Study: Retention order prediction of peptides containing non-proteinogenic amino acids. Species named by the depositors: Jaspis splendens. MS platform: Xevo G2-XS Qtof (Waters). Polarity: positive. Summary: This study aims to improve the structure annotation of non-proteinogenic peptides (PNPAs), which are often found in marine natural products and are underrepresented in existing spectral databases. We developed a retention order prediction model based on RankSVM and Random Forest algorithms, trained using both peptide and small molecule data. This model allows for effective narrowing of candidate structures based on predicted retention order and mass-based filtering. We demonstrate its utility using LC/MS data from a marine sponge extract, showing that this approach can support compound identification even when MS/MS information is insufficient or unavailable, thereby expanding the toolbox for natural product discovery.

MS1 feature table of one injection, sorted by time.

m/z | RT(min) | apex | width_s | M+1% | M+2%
149.133 | 9.60 | 5.5e2 | 6 | - | -
1790.830 | 9.60 | 5.2e2 | 7 | - | -
1563.444 | 9.60 | 5.1e2 | 2 | - | -
341.280 | 9.60 | 5.0e2 | 1 | - | -
869.425 | 9.60 | 4.8e2 | 2 | 35 | -
569.410 | 9.60 | 4.4e2 | 1 | - | -
1049.835 | 9.60 | 3.2e2 | 3 | - | -
701.406 | 9.60 | 2.6e2 | 1 | - | -
90.508 | 9.61 | 5.2e2 | 1 | - | -
433.224 | 9.61 | 3.0e2 | 1 | - | -
369.229 | 9.61 | 2.9e2 | 2 | - | -
777.440 | 9.61 | 2.8e2 | 1 | - | -
649.220 | 9.61 | 5.5e2 | 3 | - | -
1371.908 | 9.61 | 4.2e2 | 1 | - | -
1791.498 | 9.61 | 3.4e2 | 1 | - | -
1789.815 | 9.61 | 2.8e2 | 1 | - | -
412.205 | 9.61 | 4.6e2 | 1 | - | -
112.019 | 9.61 | 3.6e2 | 2 | - | -
1808.783 | 9.61 | 3.3e2 | 1 | - | -
245.226 | 9.61 | 3.1e2 | 1 | - | -
1170.690 | 9.61 | 3.0e2 | 2 | - | -
778.952 | 9.61 | 2.7e2 | 1 | 54 | -
1298.129 | 9.61 | 4.1e2 | 2 | - | -
127.040 | 9.61 | 3.7e2 | 1 | - | -
341.289 | 9.61 | 5.2e2 | 1 | - | -
1298.461 | 9.61 | 4.6e2 | 2 | - | -
413.211 | 9.61 | 3.8e2 | 0 | - | -
91.507 | 9.61 | 3.1e2 | 1 | - | -
1561.910 | 9.61 | 2.7e2 | 1 | - | -
123.116 | 9.62 | 4.3e2 | 2 | - | -
289.091 | 9.62 | 3.8e2 | 2 | - | -
988.682 | 9.62 | 3.3e2 | 5 | 78 | -
1562.938 | 9.62 | 5.4e2 | 2 | - | -
441.372 | 9.62 | 5.1e2 | 1 | - | -
1371.943 | 9.62 | 4.9e2 | 2 | - | -
423.739 | 9.62 | 4.7e2 | 1 | - | -
785.457 | 9.62 | 4.0e2 | 1 | 54 | -
1313.305 | 9.62 | 2.8e2 | 1 | 88 | -
787.954 | 9.62 | 4.2e2 | 3 | - | -
1552.960 | 9.62 | 3.6e2 | 2 | - | -
